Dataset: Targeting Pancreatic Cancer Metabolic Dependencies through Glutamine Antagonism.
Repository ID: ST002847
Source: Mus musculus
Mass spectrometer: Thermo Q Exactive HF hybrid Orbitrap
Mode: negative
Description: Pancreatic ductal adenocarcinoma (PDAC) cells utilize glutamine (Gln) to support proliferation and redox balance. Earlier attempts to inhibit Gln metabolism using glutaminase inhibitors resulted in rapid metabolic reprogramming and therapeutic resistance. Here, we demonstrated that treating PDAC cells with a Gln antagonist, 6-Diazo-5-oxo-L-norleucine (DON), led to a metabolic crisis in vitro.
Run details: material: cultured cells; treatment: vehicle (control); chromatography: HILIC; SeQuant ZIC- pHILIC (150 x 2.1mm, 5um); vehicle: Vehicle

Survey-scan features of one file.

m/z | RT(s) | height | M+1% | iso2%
198.9185 | 928 | 3.2e4 | - | -
199.1691 | 928 | 3.1e4 | - | -
96.7338 | 929 | 1.1e5 | - | -
97.1849 | 929 | 1.0e5 | - | -
179.0552 | 929 | 4.2e4 | - | -
121.9855 | 931 | 1.3e5 | - | -
456.8061 | 931 | 1.2e5 | - | -
78.0820 | 931 | 7.3e4 | - | -
116.9333 | 931 | 6.2e4 | - | -
338.8534 | 931 | 4.6e4 | - | -
294.8854 | 931 | 4.4e4 | - | -
121.9646 | 931 | 4.3e4 | - | -
216.9674 | 931 | 4.2e4 | - | -
576.7550 | 931 | 3.6e4 | - | -
156.9253 | 931 | 3.1e4 | - | -
458.8028 | 931 | 3.0e4 | - | -
547.9444 | 931 | 2.8e4 | - | -
290.9668 | 931 | 2.5e4 | - | -
94.9962 | 932 | 7.7e4 | - | -
236.8920 | 932 | 7.6e4 | - | -
91.0366 | 932 | 4.8e4 | - | -
78.0720 | 932 | 4.3e4 | - | -
78.0836 | 932 | 3.8e4 | - | -
125.8986 | 933 | 1.6e5 | - | -
78.0594 | 933 | 6.3e4 | - | -
174.9781 | 933 | 5.7e4 | - | -
238.8902 | 933 | 4.8e4 | - | -
156.9261 | 933 | 2.5e4 | - | -
336.8674 | 935 | 7.2e4 | - | -
78.0707 | 935 | 5.9e4 | - | -
314.8694 | 935 | 4.1e4 | - | -
254.9028 | 936 | 1.2e5 | - | -
282.9520 | 936 | 9.8e4 | - | -
175.9359 | 936 | 7.1e4 | 21 | -
442.0154 | 936 | 5.1e4 | - | -
158.9340 | 936 | 4.1e4 | - | -
216.9179 | 937 | 1.4e5 | - | -
94.9631 | 937 | 7.2e4 | - | -
404.0426 | 937 | 5.1e4 | - | -
336.8767 | 937 | 4.2e4 | - | -
238.8997 | 937 | 4.0e4 | - | -
230.9628 | 937 | 3.1e4 | - | -
194.9356 | 938 | 1.2e5 | - | -
348.9016 | 938 | 9.0e4 | 13 | -
330.8910 | 938 | 4.7e4 | - | -
96.9839 | 938 | 3.5e4 | - | -
78.0581 | 938 | 3.3e4 | - | -
254.9903 | 938 | 3.0e4 | - | -
270.9245 | 940 | 7.6e4 | - | -
288.9487 | 940 | 5.7e4 | - | -
78.9705 | 940 | 3.8e4 | - | -
96.9425 | 941 | 1.4e5 | - | -
96.9847 | 941 | 4.7e4 | - | -
80.9640 | 944 | 9.8e4 | - | -
236.9017 | 945 | 6.4e4 | - | -
226.9408 | 945 | 4.9e4 | - | -
96.9851 | 945 | 4.9e4 | - | -
254.9125 | 947 | 1.0e5 | - | -
325.1834 | 947 | 6.1e4 | - | -
134.8643 | 948 | 8.8e4 | - | -
265.1472 | 948 | 5.2e4 | - | -
175.9454 | 948 | 2.5e4 | - | -
133.0130 | 949 | 9.9e4 | - | -
311.1678 | 949 | 6.0e4 | - | -
330.9006 | 949 | 4.1e4 | 17 | -
78.9711 | 949 | 3.2e4 | - | -
78.0588 | 949 | 2.6e4 | - | -
339.1989 | 950 | 4.6e4 | - | -
235.9124 | 950 | 3.6e4 | - | -
314.8791 | 950 | 3.4e4 | - | -
236.9099 | 950 | 2.5e4 | - | -
312.8902 | 952 | 1.6e5 | - | -
135.9698 | 952 | 1.6e5 | - | -
165.0185 | 952 | 1.1e5 | 6 | -
209.0082 | 952 | 3.3e4 | - | -
75.0076 | 952 | 2.7e4 | - | -
294.8796 | 953 | 5.7e4 | - | -
205.0343 | 955 | 4.3e4 | - | -
122.0067 | 955 | 2.9e4 | - | -
78.0819 | 955 | 2.8e4 | - | -
147.0292 | 955 | 2.7e4 | - | -
170.0198 | 955 | 2.6e4 | - | -
87.0075 | 956 | 7.5e4 | - | -
176.9351 | 957 | 1.1e5 | - | -
198.9170 | 957 | 6.6e4 | - | -
194.9455 | 957 | 6.2e4 | - | -
78.0591 | 957 | 3.0e4 | - | -
121.9634 | 957 | 2.5e4 | - | -
404.1300 | 957 | 2.5e4 | - | -
96.9858 | 959 | 5.0e4 | - | -
158.9431 | 960 | 6.0e4 | - | -
121.9840 | 960 | 4.4e4 | - | -
121.9619 | 960 | 3.4e4 | - | -
78.0702 | 960 | 2.9e4 | - | -
122.0070 | 961 | 3.3e4 | - | -
78.0815 | 961 | 2.9e4 | - | -
116.9271 | 961 | 2.7e4 | - | -
207.8293 | 963 | 4.2e4 | - | -
111.0286 | 963 | 4.2e4 | - | -
78.0704 | 963 | 2.7e4 | - | -
78.0817 | 963 | 2.7e4 | - | -
372.9695 | 964 | 3.4e4 | - | -
194.9391 | 964 | 2.8e4 | - | -
336.8866 | 964 | 2.7e4 | - | -
87.0075 | 965 | 1.0e5 | - | -
121.9863 | 965 | 4.0e4 | - | -
286.0123 | 965 | 2.9e4 | - | -
96.9510 | 967 | 4.7e4 | - | -
121.9642 | 967 | 3.3e4 | - | -
122.0086 | 967 | 2.9e4 | - | -
78.9452 | 968 | 3.3e4 | - | -
78.0709 | 968 | 2.7e4 | - | -
318.5107 | 969 | 3.2e4 | - | -
78.0829 | 969 | 3.1e4 | - | -
220.8989 | 969 | 2.5e4 | - | -
638.0283 | 971 | 5.8e4 | 20 | -
111.0290 | 971 | 4.3e4 | - | -
78.9707 | 971 | 3.4e4 | - | -
121.9625 | 971 | 3.4e4 | - | -
174.9371 | 971 | 3.1e4 | - | -
166.0926 | 971 | 2.5e4 | - | -
80.9640 | 972 | 1.0e5 | - | -
134.8642 | 972 | 8.0e4 | - | -
162.9592 | 972 | 5.3e4 | - | -
121.9849 | 972 | 4.7e4 | - | -
78.0703 | 972 | 3.2e4 | - | -
78.0818 | 972 | 3.1e4 | - | -
294.9926 | 973 | 1.6e5 | - | -
308.0566 | 973 | 6.3e4 | - | -
422.0864 | 973 | 6.3e4 | 23 | -
158.9430 | 973 | 6.0e4 | - | -
194.9048 | 973 | 3.9e4 | - | -
78.0596 | 973 | 3.0e4 | - | -
216.9275 | 975 | 9.0e4 | - | -
96.9854 | 975 | 4.6e4 | - | -
223.7975 | 975 | 4.3e4 | - | -
276.8944 | 975 | 3.7e4 | - | -
173.9567 | 975 | 3.5e4 | - | -
147.0292 | 975 | 3.2e4 | - | -
175.9458 | 975 | 2.6e4 | - | -
91.0055 | 976 | 4.0e4 | - | -
121.9857 | 976 | 4.0e4 | - | -
169.0970 | 976 | 3.5e4 | - | -
136.8614 | 976 | 2.8e4 | - | -
256.8948 | 976 | 2.5e4 | - | -
304.0601 | 977 | 5.6e4 | - | -
157.1225 | 977 | 3.2e4 | - | -
293.9963 | 977 | 3.1e4 | - | -
78.0711 | 977 | 2.7e4 | - | -
93.0332 | 977 | 2.7e4 | - | -
78.0599 | 977 | 2.5e4 | - | -
80.9640 | 980 | 9.7e4 | - | -
96.9855 | 980 | 4.1e4 | - | -
110.9858 | 980 | 3.4e4 | - | -
94.9959 | 981 | 9.2e4 | - | -
196.9280 | 981 | 6.6e4 | - | -
118.9503 | 981 | 5.1e4 | - | -
117.0180 | 982 | 1.7e5 | - | -
154.9643 | 982 | 5.9e4 | - | -
419.0871 | 982 | 5.1e4 | 34 | -
78.0594 | 982 | 3.1e4 | - | -
94.9628 | 984 | 9.3e4 | - | -
170.0198 | 984 | 2.5e4 | - | -
121.9864 | 985 | 4.4e4 | - | -
260.8915 | 985 | 3.8e4 | - | -
96.9515 | 985 | 3.7e4 | - | -
174.9541 | 985 | 3.4e4 | - | -
122.0078 | 985 | 3.2e4 | - | -
78.0710 | 985 | 3.2e4 | - | -
127.9833 | 985 | 3.0e4 | - | -
167.0568 | 986 | 2.6e4 | - | -
80.9640 | 988 | 1.1e5 | - | -
91.0368 | 988 | 4.4e4 | - | -
121.9638 | 988 | 3.3e4 | - | -
78.0597 | 988 | 3.3e4 | - | -
76.9813 | 988 | 2.5e4 | - | -
191.0658 | 989 | 1.6e5 | - | -
134.8642 | 990 | 9.6e4 | - | -
174.9533 | 990 | 3.4e4 | - | -
147.0284 | 990 | 3.0e4 | - | -
121.9645 | 990 | 2.9e4 | - | -
78.0826 | 990 | 2.7e4 | - | -
78.0716 | 990 | 2.6e4 | - | -
173.9566 | 992 | 5.1e4 | - | -
133.0130 | 993 | 8.0e4 | - | -
190.9708 | 994 | 1.6e5 | - | -
169.0974 | 994 | 4.2e4 | - | -
185.0814 | 995 | 2.6e4 | - | -
166.0145 | 995 | 2.5e4 | - | -
91.0051 | 998 | 4.3e4 | - | -
196.8660 | 999 | 1.0e5 | - | -
94.9625 | 999 | 9.4e4 | - | -
93.0176 | 999 | 4.0e4 | - | -
78.0582 | 999 | 2.8e4 | - | -
87.0075 | 1001 | 6.6e4 | - | -
162.9592 | 1001 | 6.2e4 | - | -
121.9612 | 1001 | 3.1e4 | - | -
127.8965 | 1001 | 3.0e4 | - | -
78.0809 | 1001 | 3.0e4 | - | -
121.9825 | 1001 | 2.7e4 | - | -
